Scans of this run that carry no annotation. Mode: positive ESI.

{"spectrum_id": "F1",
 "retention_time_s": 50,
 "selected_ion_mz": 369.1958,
 "mz_array": [83.050,175.015,227.048,257.057,313.120],
 "intensity_array": [108,59,37,109,1000]}

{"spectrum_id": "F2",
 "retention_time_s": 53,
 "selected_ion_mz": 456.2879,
 "mz_array": [59.063,59.072,88.078,88.113,156.137,336.191,342.171,343.151,403.311,421.256,438.300,439.248,439.344,456.285],
 "intensity_array": [66,20,16,495,21,19,19,19,28,49,22,36,43,1000]}

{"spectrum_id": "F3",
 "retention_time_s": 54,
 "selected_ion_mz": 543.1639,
 "mz_array": [184.073,185.078,414.058,437.195,469.115,470.121,483.172,487.105,526.183,543.168],
 "intensity_array": [117,19,17,51,31,136,23,494,180,1000]}

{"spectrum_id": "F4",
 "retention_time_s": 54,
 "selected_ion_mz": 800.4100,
 "mz_array": [119.086,219.102,251.129,281.137,313.118,369.181,385.205,386.206,399.189,415.212,416.211,432.238,453.165,454.171,800.409],
 "intensity_array": [114,30,45,92,81,476,79,204,70,1000,38,297,81,68,229]}

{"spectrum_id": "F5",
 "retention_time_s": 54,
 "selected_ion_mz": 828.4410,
 "mz_array": [119.086,247.136,263.126,397.201,414.187,414.226,415.213,432.239,437.192,453.164,460.273,828.443],
 "intensity_array": [168,33,139,858,30,1000,281,129,42,65,54,115]}

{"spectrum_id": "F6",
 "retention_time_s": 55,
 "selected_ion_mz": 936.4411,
 "mz_array": [119.086,281.137,393.092,415.213,432.237,449.148,466.183,505.216,522.239,616.172,936.438],
 "intensity_array": [95,69,68,1000,290,523,38,62,224,66,417]}

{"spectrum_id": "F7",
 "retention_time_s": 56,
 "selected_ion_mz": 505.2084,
 "mz_array": [83.051,105.071,119.086,337.025,383.190,393.087,407.167,423.152,445.212,449.152,488.277],
 "intensity_array": [50,31,45,425,71,1000,99,100,127,765,70]}

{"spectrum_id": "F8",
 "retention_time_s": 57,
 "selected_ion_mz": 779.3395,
 "mz_array": [365.135,381.109,436.158,437.193,779.338],
 "intensity_array": [486,140,48,1000,252]}

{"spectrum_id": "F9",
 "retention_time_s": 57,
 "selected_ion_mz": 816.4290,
 "mz_array": [119.087,133.066,161.130,251.127,261.113,263.128,281.138,385.204,402.226,415.213,432.207,432.240,437.184,439.250,456.272,457.264,474.286,816.436],
 "intensity_array": [178,92,46,345,145,170,99,302,252,1000,43,310,42,476,67,197,549,499]}

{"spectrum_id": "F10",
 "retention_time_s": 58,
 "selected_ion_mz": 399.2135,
 "mz_array": [83.051,119.085,175.014,227.047,283.110,287.066,299.162,343.130],
 "intensity_array": [82,125,36,118,63,205,80,1000]}

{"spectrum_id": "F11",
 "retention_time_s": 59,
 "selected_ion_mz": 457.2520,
 "mz_array": [59.063,114.091,119.085,133.100,135.077,161.133,198.991,230.249,323.185,337.202,355.218,357.228,396.944,397.237,423.244,440.248,440.270,457.250],
 "intensity_array": [147,17,71,75,14,231,28,32,17,149,83,14,14,22,33,42,28,1000]}

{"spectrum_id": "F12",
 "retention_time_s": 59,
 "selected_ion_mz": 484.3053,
 "mz_array": [88.076,88.113,89.058,100.112,119.086,133.066,133.084,263.128,327.197,327.209,397.196,449.317,449.364,467.159,467.343,467.361,484.304],
 "intensity_array": [13,415,19,50,15,21,19,18,33,28,14,14,14,24,33,137,1000]}

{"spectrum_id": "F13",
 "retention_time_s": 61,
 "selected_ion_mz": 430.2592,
 "mz_array": [88.113,102.133,119.087,133.065,135.081,251.124,279.123,301.162,389.360,395.193,413.198,413.221,413.295,430.260],
 "intensity_array": [1000,53,48,274,38,180,297,45,52,65,306,106,80,907]}

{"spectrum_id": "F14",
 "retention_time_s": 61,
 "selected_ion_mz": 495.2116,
 "mz_array": [124.994,184.073,185.075,415.280,435.167,435.189,495.213],
 "intensity_array": [16,191,63,11,36,11,1000]}

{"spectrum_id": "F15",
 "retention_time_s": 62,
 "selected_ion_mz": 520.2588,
 "mz_array": [217.098,353.191,447.170,503.183,503.230,520.262],
 "intensity_array": [101,48,164,34,1000,118]}

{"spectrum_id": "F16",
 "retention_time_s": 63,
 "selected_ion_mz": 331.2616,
 "mz_array": [65.040,91.055,92.058,119.084,131.085,149.023,150.026,205.085,206.090,240.073,295.235,313.151,313.251,314.147,331.263],
 "intensity_array": [32,759,426,32,42,945,700,207,281,79,35,36,36,1000,469]}

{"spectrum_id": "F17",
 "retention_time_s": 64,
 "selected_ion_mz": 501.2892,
 "mz_array": [59.061,59.067,107.084,119.089,135.074,310.141,319.075,360.263,377.111,379.209,415.217,419.189,445.140,484.243,501.293],
 "intensity_array": [96,43,35,55,65,39,80,106,65,87,68,183,71,49,1000]}

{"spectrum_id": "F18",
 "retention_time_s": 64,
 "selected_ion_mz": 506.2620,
 "mz_array": [86.098,104.109,104.116,125.002,184.072,184.092,447.190,447.214,488.292,488.318,489.224,489.347,506.264],
 "intensity_array": [41,84,21,21,234,34,132,74,18,82,73,37,1000]}

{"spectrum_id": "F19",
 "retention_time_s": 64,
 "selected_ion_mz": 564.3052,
 "mz_array": [104.106,119.087,146.984,184.079,263.130,279.126,461.194,500.258,504.243,505.229,520.256,547.182,547.264,547.284,564.303],
 "intensity_array": [40,43,20,11,49,17,22,17,17,343,18,18,116,18,1000]}

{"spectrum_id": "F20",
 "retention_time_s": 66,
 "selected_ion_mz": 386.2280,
 "mz_array": [57.071,131.088,159.080,173.097,173.133,183.113,187.113,201.129,215.142,219.139,257.057,281.172,312.118,313.119,369.181],
 "intensity_array": [42,32,119,39,74,31,38,53,325,136,37,60,31,1000,320]}

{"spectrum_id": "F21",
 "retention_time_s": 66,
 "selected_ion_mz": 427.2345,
 "mz_array": [59.062,88.114,89.117,119.088,329.127,366.990,367.229,427.237],
 "intensity_array": [294,80,21,86,62,65,43,1000]}

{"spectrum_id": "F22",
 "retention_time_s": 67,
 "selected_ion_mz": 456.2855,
 "mz_array": [59.062,60.064,88.075,88.114,98.100,149.028,156.138,273.938,403.270,412.668,421.252,439.245,447.820,456.287],
 "intensity_array": [87,26,12,236,44,21,219,21,34,35,9,36,36,1000]}

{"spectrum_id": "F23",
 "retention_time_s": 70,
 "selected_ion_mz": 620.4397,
 "mz_array": [104.110,133.085,162.946,221.135,277.216,279.157,319.189,321.247,443.193,456.181,499.209,502.257,558.284,560.281,602.416,603.240,603.411,620.433],
 "intensity_array": [23,20,28,21,41,36,70,20,19,63,38,58,500,60,39,48,127,1000]}

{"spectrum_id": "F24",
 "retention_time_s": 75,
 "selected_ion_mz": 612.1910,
 "mz_array": [215.138,223.053,271.203,279.113,335.180,539.094,539.315,550.817,565.149,595.160,612.187],
 "intensity_array": [44,70,58,180,117,229,50,34,35,1000,497]}

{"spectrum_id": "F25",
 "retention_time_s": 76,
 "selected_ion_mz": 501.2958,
 "mz_array": [59.063,119.084,319.197,484.327,501.294],
 "intensity_array": [247,19,16,39,1000]}

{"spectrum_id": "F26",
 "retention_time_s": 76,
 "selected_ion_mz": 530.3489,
 "mz_array": [59.063,88.113,113.061,249.111,494.332,516.291],
 "intensity_array": [142,1000,147,145,102,105]}

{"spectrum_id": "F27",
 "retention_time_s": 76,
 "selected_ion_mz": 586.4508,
 "mz_array": [89.060,133.085,177.114,221.141,327.195,415.254,418.079,555.321,569.422,586.452],
 "intensity_array": [24,87,46,15,17,263,8,19,99,1000]}

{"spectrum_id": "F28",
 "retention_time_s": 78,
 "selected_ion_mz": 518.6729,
 "mz_array": [86.098,88.114,104.105,119.084,184.074,455.183,459.247,476.314,483.371,501.247,501.294],
 "intensity_array": [122,185,395,95,1000,560,187,95,384,783,147]}

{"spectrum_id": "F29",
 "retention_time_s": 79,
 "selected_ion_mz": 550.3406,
 "mz_array": [104.109,119.049,119.085,129.053,161.019,361.273,367.287,395.179,447.263,449.146,473.267,477.216,483.245,491.271,533.256,542.327,548.618,550.347],
 "intensity_array": [38,14,92,19,11,33,42,17,18,60,14,139,55,355,315,87,20,1000]}

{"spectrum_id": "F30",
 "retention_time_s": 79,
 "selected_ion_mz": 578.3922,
 "mz_array": [184.073,451.165,502.329,520.340,578.392],
 "intensity_array": [117,33,50,1000,102]}

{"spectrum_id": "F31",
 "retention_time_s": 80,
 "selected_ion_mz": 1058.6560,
 "mz_array": [104.109,369.792,502.333,520.342,521.340,544.342,558.299,623.432,682.279,798.986,974.538,1039.657,1039.711,1055.249,1058.644],
 "intensity_array": [7,7,11,95,6,11,17,7,7,30,6,137,20,9,1000]}

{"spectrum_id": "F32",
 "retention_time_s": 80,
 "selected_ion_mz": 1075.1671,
 "mz_array": [104.104,483.251,520.340,526.318,534.351,542.333,544.334,545.335,566.311,1040.655,1040.683,1062.648,1063.666,1063.777,1064.643,1064.676,1071.710,1075.158],
 "intensity_array": [6,5,30,5,9,6,39,7,6,5,7,23,72,8,9,29,18,1000]}

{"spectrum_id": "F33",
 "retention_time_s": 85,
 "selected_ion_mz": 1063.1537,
 "mz_array": [104.108,184.075,483.245,484.250,518.322,519.308,520.344,521.336,526.330,534.306,542.317,543.325,544.336,1039.672,1059.746,1060.307,1061.653,1063.160],
 "intensity_array": [22,19,49,45,19,23,151,23,13,15,85,62,134,15,15,13,28,1000]}

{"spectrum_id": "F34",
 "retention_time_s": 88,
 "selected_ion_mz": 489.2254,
 "mz_array": [59.064,105.073,119.055,119.088,249.105,293.103,416.230,472.273,489.229],
 "intensity_array": [210,245,55,124,90,22,116,165,1000]}

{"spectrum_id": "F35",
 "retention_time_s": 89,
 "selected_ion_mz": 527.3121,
 "mz_array": [104.108,184.074,239.090,240.098,313.262,313.281,319.190,327.207,455.180,468.281,478.253,497.776,502.327,510.311,519.319,520.322,525.631,527.314],
 "intensity_array": [75,78,20,54,18,21,16,32,34,137,17,47,62,32,30,22,31,1000]}

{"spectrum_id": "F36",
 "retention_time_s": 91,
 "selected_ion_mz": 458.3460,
 "mz_array": [71.089,89.059,93.070,121.065,133.084,165.088,177.114,209.115,247.203,253.142,291.231,315.180,400.336,423.331,441.222,441.323,458.346],
 "intensity_array": [45,50,33,95,82,105,36,74,103,43,135,661,38,32,89,1000,980]}

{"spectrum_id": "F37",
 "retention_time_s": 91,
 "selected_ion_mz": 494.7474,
 "mz_array": [86.100,184.074,311.256,476.308,476.343,477.297],
 "intensity_array": [31,1000,329,444,148,222]}

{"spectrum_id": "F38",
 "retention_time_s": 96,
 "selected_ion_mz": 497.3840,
 "mz_array": [86.098,104.108,105.111,125.000,166.063,184.074,185.076,258.111,313.274,314.278,420.259,479.333,495.754],
 "intensity_array": [71,310,128,127,39,1000,543,47,39,134,55,829,94]}

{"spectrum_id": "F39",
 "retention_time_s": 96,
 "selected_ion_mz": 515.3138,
 "mz_array": [86.098,104.108,162.947,184.073,240.100,313.274,316.948,419.184,419.254,431.188,449.197,475.217,476.774,478.258,478.328,485.777,513.661,515.314],
 "intensity_array": [11,107,20,13,15,31,10,15,12,32,13,18,14,34,151,64,11,1000]}

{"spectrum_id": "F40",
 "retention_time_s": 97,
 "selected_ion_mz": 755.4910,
 "mz_array": [104.107,184.073,313.278,459.245,460.251,478.328,479.337,496.340,497.346,518.320,519.325,755.493],
 "intensity_array": [102,107,36,200,53,113,37,648,248,851,302,1000]}

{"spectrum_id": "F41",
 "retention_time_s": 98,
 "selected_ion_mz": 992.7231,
 "mz_array": [184.074,478.330,479.332,496.340,497.344,599.440,600.443,989.485],
 "intensity_array": [136,83,86,1000,976,59,94,84]}

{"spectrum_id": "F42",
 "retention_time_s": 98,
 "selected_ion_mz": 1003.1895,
 "mz_array": [104.108,184.072,459.252,478.330,496.340,497.342,510.356,511.369,518.320,519.323,754.988,755.495,991.672,992.675,999.935],
 "intensity_array": [64,58,53,96,614,267,87,43,249,80,42,103,944,1000,58]}

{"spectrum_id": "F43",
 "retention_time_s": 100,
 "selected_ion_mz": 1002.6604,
 "mz_array": [104.107,459.252,478.331,496.339,518.320,754.990,991.674,992.675,999.455,1002.656],
 "intensity_array": [7,8,7,52,27,11,142,8,8,1000]}

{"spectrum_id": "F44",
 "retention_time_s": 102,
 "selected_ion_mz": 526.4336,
 "mz_array": [89.064,104.107,133.085,162.948,177.113,184.073,185.075,186.076,187.083,203.006,327.200,341.306,459.248,506.358,508.306,508.357,518.325,526.431],
 "intensity_array": [43,106,81,47,109,183,117,189,82,38,453,154,196,65,46,245,162,1000]}

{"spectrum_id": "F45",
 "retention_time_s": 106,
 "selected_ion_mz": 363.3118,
 "mz_array": [89.062,124.995,131.078,133.087,195.123,225.024,251.042,259.029,260.983,262.089,303.217,303.251,328.213,328.260,345.318,346.231,346.309],
 "intensity_array": [181,59,81,245,1000,53,112,114,86,114,92,31,64,32,66,132,99]}

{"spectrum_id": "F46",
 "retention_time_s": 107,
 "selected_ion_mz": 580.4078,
 "mz_array": [184.073,504.346,522.356,580.407],
 "intensity_array": [130,65,1000,129]}

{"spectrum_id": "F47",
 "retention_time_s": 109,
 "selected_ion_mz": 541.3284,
 "mz_array": [104.107,162.947,184.071,192.953,219.172,240.097,321.214,339.291,445.203,445.277,457.202,475.214,501.240,504.272,504.343,511.789,539.583,541.329],
 "intensity_array": [65,10,14,7,10,15,19,19,12,21,40,15,13,19,104,52,14,1000]}

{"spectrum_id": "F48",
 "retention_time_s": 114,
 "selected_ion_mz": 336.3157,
 "mz_array": [89.060,133.086,151.096,169.159,301.288,319.288],
 "intensity_array": [223,73,1000,42,75,567]}

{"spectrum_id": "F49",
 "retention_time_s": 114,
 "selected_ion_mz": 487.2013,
 "mz_array": [219.055,319.194,353.119,353.130,367.147,383.172,384.293,425.768,427.264,427.289,428.284,428.304,452.385,470.259,487.200],
 "intensity_array": [126,12,20,68,21,13,8,6,8,6,71,9,37,6,1000]}

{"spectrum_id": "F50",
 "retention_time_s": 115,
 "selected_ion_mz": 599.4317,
 "mz_array": [319.194,337.206,470.226,526.293,599.434],
 "intensity_array": [1000,250,39,61,771]}

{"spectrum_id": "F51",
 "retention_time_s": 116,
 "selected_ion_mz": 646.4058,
 "mz_array": [104.105,125.002,184.073,366.170,463.304,478.349,483.216,510.368,548.313,586.274,586.300,586.328,587.298,608.328,611.441,644.321,646.407],
 "intensity_array": [9,9,202,7,8,6,10,7,12,41,36,28,10,15,7,14,1000]}

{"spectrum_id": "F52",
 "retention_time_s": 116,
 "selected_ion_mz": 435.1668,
 "mz_array": [67.056,83.050,117.009,135.018,147.019,165.030,183.041,184.073,210.987,215.098,229.003,379.103,400.343,417.158,417.167,435.168],
 "intensity_array": [16,29,81,18,65,153,232,15,16,18,449,92,17,34,17,1000]}

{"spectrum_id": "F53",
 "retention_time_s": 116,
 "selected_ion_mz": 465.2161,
 "mz_array": [119.085,131.082,197.073,206.105,213.053,220.123,223.147,225.071,235.147,236.157,237.161,259.013,281.106,299.123,313.133,331.142,448.238,465.215],
 "intensity_array": [95,64,139,64,37,401,78,98,1000,42,315,89,149,104,121,667,81,313]}

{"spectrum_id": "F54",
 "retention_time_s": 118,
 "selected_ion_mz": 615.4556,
 "mz_array": [89.060,133.085,134.089,177.111,178.114,221.137,222.142,327.199,371.229,372.226,415.253,416.257,598.459,613.507],
 "intensity_array": [146,332,84,162,58,55,37,33,47,49,783,1000,217,45]}

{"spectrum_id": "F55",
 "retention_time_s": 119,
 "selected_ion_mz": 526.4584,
 "mz_array": [89.061,133.086,177.112,221.138,239.149,283.175,327.202,509.405],
 "intensity_array": [147,283,140,41,36,47,1000,222]}

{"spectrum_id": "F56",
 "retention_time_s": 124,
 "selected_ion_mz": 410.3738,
 "mz_array": [57.072,59.063,71.087,113.134,115.076,149.023,150.026,151.029,167.034,261.148,279.156,375.255,393.227,393.288,393.311,410.378],
 "intensity_array": [41,385,45,32,56,1000,106,35,79,84,68,88,311,47,83,771]}

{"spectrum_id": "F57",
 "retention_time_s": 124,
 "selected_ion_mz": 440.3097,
 "mz_array": [88.111,89.061,90.063,133.084,134.088,135.089,149.020,239.149,240.152,241.154,299.292,338.211,397.269,405.253,422.304,423.279,423.360,440.314],
 "intensity_array": [36,102,31,92,74,46,33,235,376,384,38,28,180,43,138,28,401,1000]}

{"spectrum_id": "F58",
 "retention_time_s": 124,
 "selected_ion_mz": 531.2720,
 "mz_array": [119.086,133.064,235.149,243.101,263.127,307.118,397.200,411.180,472.287,531.274],
 "intensity_array": [491,92,26,18,37,34,68,67,35,1000]}

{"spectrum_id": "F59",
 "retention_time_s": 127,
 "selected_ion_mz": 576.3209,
 "mz_array": [88.113,119.086,133.065,263.126,307.115,397.197,411.179,433.157,531.273,576.324],
 "intensity_array": [321,74,16,33,12,32,17,11,194,1000]}

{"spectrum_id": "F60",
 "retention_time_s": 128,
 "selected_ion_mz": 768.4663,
 "mz_array": [280.263,321.028,335.177,377.089,433.154,489.218,712.409,768.471],
 "intensity_array": [51,31,51,240,1000,182,164,330]}

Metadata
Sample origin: Rattus norvegicus
Study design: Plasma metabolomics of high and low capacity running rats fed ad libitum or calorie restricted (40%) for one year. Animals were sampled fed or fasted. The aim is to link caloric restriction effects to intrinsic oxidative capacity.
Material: plasma
Treatment: ad libitum feeding
Time: 52 weeks of diet
Method: reversed phase LC-QTOF
Feeding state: Fast
Genotype: high capacity runner
Title: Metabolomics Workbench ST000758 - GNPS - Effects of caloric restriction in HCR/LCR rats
